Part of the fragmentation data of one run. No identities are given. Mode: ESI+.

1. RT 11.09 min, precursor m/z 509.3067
[490.946, 1000] | [175.948, 783] | [242.933, 322] | [345.013, 313] | [308.216, 284] | [211.093, 266] | [187.877, 246] | [449.290, 220] | [311.181, 216] | [173.867, 214] | [497.383, 209] | [478.393, 207] | [136.148, 189] | [134.871, 189] | [220.804, 186]

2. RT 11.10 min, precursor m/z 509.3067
[491.326, 1000] | [449.187, 583] | [492.354, 550] | [451.237, 194] | [477.352, 171] | [450.233, 159] | [463.263, 142] | [473.244, 132] | [421.291, 131] | [468.288, 81] | [465.388, 76] | [432.299, 75] | [309.220, 69] | [323.282, 67] | [435.255, 66] | [153.023, 65] | [329.295, 64] | [295.179, 63] | [351.284, 60] | [353.331, 60] | [197.014, 58] | [377.354, 58] | [460.908, 57] | [462.102, 57] | [419.210, 57] | [347.336, 53] | [239.181, 53] | [379.293, 51] | [501.165, 51] | [337.177, 51] | [459.411, 50] | [319.262, 49] | [251.060, 48] | [301.152, 47] | [225.038, 46] | [285.245, 43]

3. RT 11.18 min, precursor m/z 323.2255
[305.337, 1000] | [263.241, 313] | [306.279, 167] | [265.267, 148] | [193.182, 140] | [209.200, 117] | [277.262, 115] | [291.174, 107] | [287.347, 107] | [123.040, 106] | [235.194, 93] | [295.160, 91] | [220.970, 88] | [162.955, 70] | [249.230, 66] | [281.195, 58] | [169.132, 46] | [245.228, 42] | [280.221, 41] | [191.057, 40] | [225.282, 38] | [151.094, 37] | [175.171, 33] | [266.228, 33] | [139.059, 33] | [227.163, 31] | [137.109, 30] | [194.929, 30] | [168.032, 29] | [279.219, 28] | [127.091, 27] | [177.191, 27] | [239.223, 26] | [197.251, 25] | [99.070, 23] | [201.138, 22]

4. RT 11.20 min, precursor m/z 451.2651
[433.334, 1000] | [391.275, 243] | [393.303, 223] | [415.269, 176] | [432.314, 159] | [363.225, 142] | [434.297, 119] | [410.237, 115] | [377.159, 103] | [321.302, 92] | [389.356, 89] | [405.251, 85] | [206.778, 69] | [364.181, 68] | [419.176, 64] | [392.297, 63] | [335.252, 62] | [416.238, 61] | [407.253, 60] | [179.191, 58] | [137.071, 53] | [283.264, 51] | [323.297, 47] | [362.222, 47] | [380.133, 47] | [401.370, 47] | [369.130, 47] | [229.139, 46] | [414.231, 45] | [109.068, 44] | [191.784, 43] | [151.026, 43] | [221.137, 41] | [176.962, 40] | [268.327, 40] | [337.302, 39]

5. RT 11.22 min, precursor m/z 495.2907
[477.262, 1000] | [439.217, 532] | [478.304, 256] | [495.292, 239] | [437.192, 233] | [435.052, 211] | [436.157, 186] | [122.979, 141] | [476.435, 125] | [407.317, 110] | [431.356, 108] | [452.977, 105] | [365.186, 103] | [463.378, 102] | [401.208, 91] | [417.221, 79] | [459.347, 74] | [421.267, 73] | [193.055, 67] | [313.238, 66] | [210.942, 62] | [306.990, 58] | [391.197, 57] | [487.197, 55] | [449.260, 54] | [351.146, 52] | [419.247, 51] | [432.383, 50] | [486.128, 50] | [253.171, 48] | [472.825, 46] | [460.383, 46] | [339.239, 46] | [195.056, 44] | [361.171, 42] | [294.286, 41]

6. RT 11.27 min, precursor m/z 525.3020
[184.074, 1000] | [104.107, 385] | [185.078, 140] | [525.300, 107] | [107.967, 70] | [105.110, 59] | [439.200, 48] | [418.714, 35] | [446.306, 35] | [419.012, 34] | [433.506, 32] | [170.084, 32] | [156.195, 32] | [133.061, 31]

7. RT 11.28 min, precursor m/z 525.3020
[507.397, 1000] | [508.344, 215] | [465.044, 199] | [467.327, 176] | [184.074, 131] | [506.434, 100] | [466.131, 99] | [516.285, 80] | [493.267, 61] | [453.554, 53] | [395.229, 52] | [490.242, 51] | [325.252, 48] | [437.532, 47] | [481.377, 45] | [411.242, 43] | [438.376, 43] | [440.003, 40] | [514.898, 39] | [363.144, 38] | [365.302, 38] | [420.347, 37] | [359.189, 36] | [295.336, 36] | [489.379, 36] | [377.249, 35] | [447.398, 34] | [353.098, 34] | [482.154, 34] | [281.137, 33] | [479.499, 33] | [307.268, 32] | [337.040, 31] | [390.191, 31] | [185.025, 31] | [461.434, 30]

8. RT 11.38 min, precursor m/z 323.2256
[305.139, 1000] | [287.279, 165] | [291.280, 149] | [265.192, 145] | [235.202, 116] | [193.134, 101] | [245.136, 86] | [277.200, 77] | [249.125, 69] | [295.266, 68] | [191.064, 67] | [209.247, 65] | [281.235, 64] | [267.290, 62] | [306.258, 55] | [108.976, 55] | [263.115, 53] | [153.031, 46] | [123.056, 43] | [189.187, 41] | [207.239, 38] | [222.966, 36] | [211.188, 36] | [221.273, 35] | [169.072, 35] | [279.083, 34] | [139.039, 33] | [97.041, 33] | [143.143, 30] | [236.074, 30] | [307.139, 30] | [213.058, 29] | [149.065, 28] | [231.103, 27] | [179.079, 27] | [239.056, 26]

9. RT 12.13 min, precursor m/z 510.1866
[461.075, 1000] | [239.064, 173] | [237.138, 140] | [492.390, 124] | [238.183, 78] | [460.019, 67] | [493.449, 57] | [450.153, 46] | [491.436, 42] | [475.425, 21]

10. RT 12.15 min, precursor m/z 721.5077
[703.384, 1000] | [591.197, 566] | [663.364, 560] | [183.896, 389] | [636.101, 327] | [702.762, 326] | [705.469, 316] | [661.190, 292] | [689.383, 244] | [664.401, 216] | [519.342, 194] | [637.244, 188] | [193.111, 171] | [253.141, 162] | [607.229, 160] | [685.354, 158] | [704.067, 149] | [421.207, 142] | [491.335, 142] | [676.744, 139] | [501.081, 138] | [713.656, 129] | [515.284, 129] | [592.125, 126] | [485.237, 125] | [197.034, 124] | [675.342, 122] | [433.130, 120] | [533.211, 120] | [593.014, 114] | [644.604, 114] | [547.227, 114] | [311.091, 112] | [669.999, 109] | [647.296, 107] | [672.224, 106]

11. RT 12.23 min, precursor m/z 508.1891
[237.079, 1000] | [490.946, 146] | [175.948, 59] | [279.016, 32] | [135.118, 31] | [227.015, 31] | [489.943, 30] | [279.331, 29] | [266.142, 29] | [321.060, 28] | [382.707, 28] | [489.415, 27] | [130.139, 26] | [292.720, 24] | [181.879, 24]

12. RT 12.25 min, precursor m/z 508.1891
[459.148, 1000] | [490.392, 684] | [489.361, 575] | [236.996, 551] | [491.355, 260] | [448.209, 214] | [450.283, 211] | [449.223, 202] | [508.188, 119] | [420.185, 102] | [476.219, 101] | [447.187, 91] | [311.137, 86] | [499.752, 77] | [434.207, 75] | [362.299, 64] | [405.741, 60] | [239.898, 57] | [458.471, 54] | [279.272, 53] | [473.222, 51] | [335.227, 47] | [446.174, 46] | [418.334, 45] | [419.246, 44] | [475.388, 44] | [497.209, 42] | [454.449, 42] | [211.099, 42] | [433.183, 41] | [308.150, 41] | [361.240, 40] | [477.259, 39] | [456.395, 37] | [423.695, 37] | [121.033, 35]

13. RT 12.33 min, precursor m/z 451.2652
[433.180, 1000] | [434.323, 240] | [419.335, 151] | [391.052, 133] | [393.228, 113] | [189.112, 87] | [410.100, 81] | [366.011, 78] | [439.654, 70] | [211.072, 67] | [375.261, 63] | [392.141, 62] | [377.272, 62] | [279.175, 61] | [363.309, 60] | [416.046, 55] | [255.232, 52] | [389.285, 52] | [422.369, 51] | [397.360, 48] | [415.386, 47] | [301.191, 45] | [352.194, 44] | [123.157, 43] | [261.190, 42] | [228.193, 40] | [387.130, 40] | [268.235, 40] | [175.143, 39] | [137.129, 38] | [116.145, 37] | [237.103, 37] | [345.290, 37] | [251.055, 35] | [340.960, 35] | [265.096, 35]

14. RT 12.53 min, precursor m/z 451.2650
[433.268, 1000] | [432.212, 202] | [419.273, 120] | [415.335, 117] | [434.258, 111] | [405.137, 110] | [391.343, 83] | [263.216, 76] | [393.327, 68] | [366.874, 67] | [123.030, 59] | [321.172, 54] | [339.185, 51] | [409.137, 49] | [363.258, 46] | [335.250, 45] | [377.215, 41] | [420.879, 40] | [414.371, 39] | [387.911, 34] | [152.810, 32] | [397.224, 31] | [365.769, 31] | [151.136, 29] | [177.100, 28] | [227.237, 28] | [375.243, 26] | [327.324, 26] | [139.825, 26] | [279.027, 25] | [442.688, 25] | [164.940, 25] | [133.035, 23] | [265.288, 23] | [228.149, 22] | [345.092, 22]

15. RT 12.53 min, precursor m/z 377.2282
[261.043, 1000] | [279.054, 496] | [321.125, 483] | [265.062, 245] | [235.065, 220] | [217.053, 100] | [216.951, 89] | [229.066, 51] | [151.147, 51] | [315.886, 51] | [123.116, 50] | [372.282, 46] | [171.074, 43] | [130.933, 41] | [126.999, 40] | [138.972, 39]

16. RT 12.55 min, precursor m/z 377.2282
[359.374, 1000] | [321.138, 442] | [331.210, 196] | [285.260, 184] | [317.085, 176] | [358.652, 171] | [169.025, 144] | [195.123, 140] | [261.085, 137] | [304.311, 111] | [360.202, 111] | [343.398, 91] | [292.758, 91] | [303.260, 91] | [361.203, 86] | [336.232, 81] | [369.284, 74] | [278.996, 72] | [345.225, 67] | [149.075, 66] | [342.307, 63] | [334.007, 62] | [235.202, 62] | [318.329, 58] | [289.325, 56] | [123.097, 48] | [226.181, 47] | [333.373, 47] | [137.108, 47] | [211.053, 47] | [332.372, 46] | [177.091, 45] | [315.273, 43] | [229.213, 43] | [101.094, 42] | [199.168, 40]

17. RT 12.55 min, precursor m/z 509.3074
[490.946, 1000] | [175.948, 679] | [242.934, 467] | [123.041, 340] | [451.423, 307] | [123.117, 272] | [426.985, 267] | [285.134, 264] | [302.106, 241] | [111.939, 229] | [394.035, 221] | [243.967, 207] | [363.950, 205] | [204.139, 202] | [118.156, 198] | [321.155, 196] | [135.062, 196] | [451.492, 195]

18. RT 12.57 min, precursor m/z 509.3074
[491.286, 1000] | [449.265, 478] | [492.241, 472] | [490.385, 335] | [450.184, 298] | [421.309, 248] | [473.400, 217] | [497.260, 187] | [435.423, 179] | [477.117, 160] | [343.136, 152] | [423.957, 139] | [431.073, 119] | [423.215, 110] | [345.003, 103] | [451.202, 98] | [501.399, 95] | [500.773, 94] | [404.391, 82] | [436.204, 81] | [377.290, 77] | [159.121, 76] | [407.413, 75] | [434.343, 71] | [239.128, 70] | [293.188, 69] | [307.187, 69] | [406.286, 67] | [183.109, 66] | [337.098, 66] | [361.092, 65] | [329.304, 65] | [465.453, 65] | [447.380, 63] | [210.991, 61] | [309.184, 61]

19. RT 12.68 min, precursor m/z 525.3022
[507.428, 1000] | [465.190, 278] | [508.548, 237] | [437.064, 130] | [451.181, 110] | [467.223, 107] | [489.393, 76] | [466.504, 68] | [506.317, 67] | [395.167, 64] | [411.042, 63] | [422.797, 61] | [185.020, 59] | [493.322, 55] | [263.246, 54] | [483.367, 53] | [491.279, 53] | [343.146, 53] | [337.209, 51] | [415.359, 50] | [425.406, 48] | [377.216, 45] | [351.277, 45] | [449.417, 43] | [325.085, 41] | [383.252, 40] | [516.546, 39] | [393.379, 39] | [475.325, 39] | [419.201, 37] | [184.018, 36] | [269.228, 36] | [479.352, 35] | [321.223, 35] | [339.198, 35] | [494.574, 34]

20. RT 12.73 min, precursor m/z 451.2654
[433.281, 1000] | [419.211, 139] | [415.316, 127] | [410.122, 90] | [391.269, 88] | [351.122, 87] | [393.027, 83] | [434.300, 74] | [405.284, 70] | [423.142, 67] | [366.014, 64] | [392.055, 63] | [319.234, 61] | [389.001, 59] | [387.461, 57] | [165.034, 54] | [377.195, 52] | [408.082, 51] | [363.104, 48] | [321.301, 48] | [123.033, 44] | [137.017, 43] | [150.969, 42] | [193.034, 41] | [108.995, 41] | [407.151, 40] | [245.262, 39] | [305.040, 36] | [295.137, 36] | [388.353, 33] | [417.004, 33] | [293.233, 31] | [264.968, 31] | [301.060, 31] | [365.283, 31] | [179.161, 30]

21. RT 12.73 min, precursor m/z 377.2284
[261.043, 1000] | [279.054, 436] | [235.065, 242] | [321.125, 231] | [265.062, 146] | [217.054, 96] | [123.080, 85] | [216.950, 79] | [123.116, 62] | [345.142, 48] | [351.051, 47]

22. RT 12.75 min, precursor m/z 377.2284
[358.978, 1000] | [321.093, 338] | [318.348, 283] | [317.040, 179] | [195.220, 170] | [360.089, 166] | [335.230, 159] | [319.233, 126] | [369.113, 96] | [193.045, 89] | [137.074, 85] | [279.040, 83] | [205.225, 81] | [261.039, 81] | [231.095, 80] | [148.979, 75] | [138.917, 70] | [213.078, 70] | [207.109, 68] | [271.261, 61] | [151.088, 58] | [307.306, 58] | [360.967, 56] | [301.374, 55] | [349.219, 54] | [291.971, 50] | [189.151, 47] | [302.219, 46] | [291.167, 45] | [232.986, 45] | [209.011, 44] | [154.101, 44] | [336.207, 43] | [295.127, 39] | [221.816, 39] | [229.093, 37]

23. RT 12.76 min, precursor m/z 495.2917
[439.203, 1000] | [383.139, 230] | [228.090, 134] | [343.407, 128] | [97.064, 127] | [366.292, 117] | [164.835, 109] | [159.914, 105] | [439.828, 103] | [453.948, 103] | [128.090, 103] | [170.889, 97] | [253.222, 96] | [93.935, 91]

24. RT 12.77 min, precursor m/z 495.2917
[477.391, 1000] | [439.160, 692] | [435.240, 385] | [437.379, 312] | [463.419, 253] | [478.542, 212] | [436.277, 186] | [476.493, 176] | [459.428, 111] | [383.199, 108] | [365.440, 105] | [408.447, 102] | [363.284, 97] | [431.700, 92] | [486.391, 87] | [265.168, 84] | [341.270, 74] | [452.085, 73] | [209.114, 70] | [317.393, 65] | [487.011, 62] | [440.019, 59] | [449.324, 59] | [179.060, 58] | [293.183, 56] | [467.528, 54] | [291.040, 52] | [451.230, 50] | [353.376, 50] | [277.276, 49] | [381.405, 46] | [249.252, 46] | [407.233, 46] | [413.174, 45] | [239.145, 44] | [401.193, 43]

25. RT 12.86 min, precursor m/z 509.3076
[491.379, 1000] | [492.350, 428] | [490.483, 302] | [449.148, 249] | [450.098, 200] | [435.261, 114] | [451.231, 112] | [473.500, 89] | [423.894, 89] | [472.752, 88] | [379.267, 87] | [477.412, 81] | [463.425, 78] | [209.093, 78] | [415.211, 74] | [410.351, 67] | [459.231, 64] | [441.424, 63] | [363.325, 62] | [467.863, 57] | [421.375, 56] | [436.142, 50] | [430.334, 50] | [396.750, 50] | [299.749, 49] | [500.837, 48] | [437.399, 48] | [241.288, 46] | [211.246, 45] | [419.194, 44] | [345.382, 44] | [475.216, 44] | [319.300, 44] | [464.461, 42] | [393.222, 42] | [197.084, 41]

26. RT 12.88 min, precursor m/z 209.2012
[191.075, 1000] | [149.031, 724] | [182.135, 230] | [167.012, 230] | [139.157, 164] | [98.962, 87] | [113.109, 76] | [122.985, 67] | [177.023, 59] | [173.126, 54] | [163.065, 51] | [132.957, 51] | [168.014, 51] | [181.220, 32] | [95.069, 30] | [108.971, 29] | [180.136, 28] | [85.061, 28] | [121.029, 25]

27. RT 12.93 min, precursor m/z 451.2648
[433.214, 1000] | [391.204, 267] | [419.328, 198] | [393.164, 129] | [415.320, 119] | [376.990, 98] | [434.213, 79] | [122.963, 61] | [365.850, 59] | [297.133, 56] | [363.293, 55] | [410.126, 53] | [442.520, 52] | [401.443, 51] | [405.143, 46] | [265.195, 43] | [414.116, 41] | [364.333, 39] | [137.012, 39] | [349.323, 37] | [211.019, 36] | [428.062, 35] | [271.102, 34] | [400.117, 34] | [285.138, 32] | [335.265, 32] | [435.342, 31] | [179.100, 29] | [187.186, 26] | [268.208, 25] | [338.286, 25] | [305.254, 24] | [381.336, 24] | [389.308, 24] | [406.658, 24] | [409.413, 23]

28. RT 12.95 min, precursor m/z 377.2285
[359.206, 1000] | [360.118, 213] | [261.126, 177] | [195.189, 168] | [123.113, 156] | [317.361, 148] | [321.194, 135] | [247.114, 121] | [153.056, 106] | [193.221, 103] | [264.970, 98] | [319.044, 97] | [341.303, 90] | [335.754, 88] | [289.189, 77] | [278.968, 77] | [276.995, 76] | [267.238, 72] | [345.905, 71] | [155.115, 70] | [163.056, 67] | [290.334, 65] | [333.149, 63] | [197.182, 62] | [303.197, 60] | [331.384, 54] | [113.099, 53] | [349.357, 51] | [133.023, 50] | [318.049, 50] | [95.058, 48] | [345.017, 35] | [222.084, 34] | [137.038, 33] | [334.704, 32] | [124.092, 31]

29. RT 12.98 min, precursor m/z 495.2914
[439.120, 1000] | [477.333, 794] | [435.274, 411] | [478.366, 344] | [476.561, 231] | [435.982, 217] | [437.242, 214] | [407.252, 177] | [463.188, 157] | [434.671, 136] | [459.344, 130] | [449.454, 122] | [351.150, 104] | [325.230, 94] | [421.361, 93] | [487.332, 84] | [393.368, 77] | [341.372, 76] | [321.038, 75] | [389.054, 73] | [464.760, 71] | [380.977, 69] | [486.707, 68] | [365.259, 67] | [211.058, 66] | [337.261, 61] | [269.041, 58] | [451.204, 57] | [418.314, 57] | [363.057, 56] | [353.093, 55] | [480.247, 55] | [165.862, 54] | [397.397, 54] | [155.085, 53] | [247.169, 51]

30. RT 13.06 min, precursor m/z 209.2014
[190.998, 1000] | [149.098, 728] | [167.098, 368] | [182.224, 320] | [151.131, 159] | [192.095, 101] | [110.136, 95] | [177.023, 88] | [100.084, 77] | [166.003, 67] | [152.050, 58] | [137.044, 53] | [122.007, 43] | [199.038, 34] | [140.100, 34] | [165.111, 27]

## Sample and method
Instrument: LTQ Velos ETD
Run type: pooled QC
Method: LC-MS/MS lipidomics positive mode
Data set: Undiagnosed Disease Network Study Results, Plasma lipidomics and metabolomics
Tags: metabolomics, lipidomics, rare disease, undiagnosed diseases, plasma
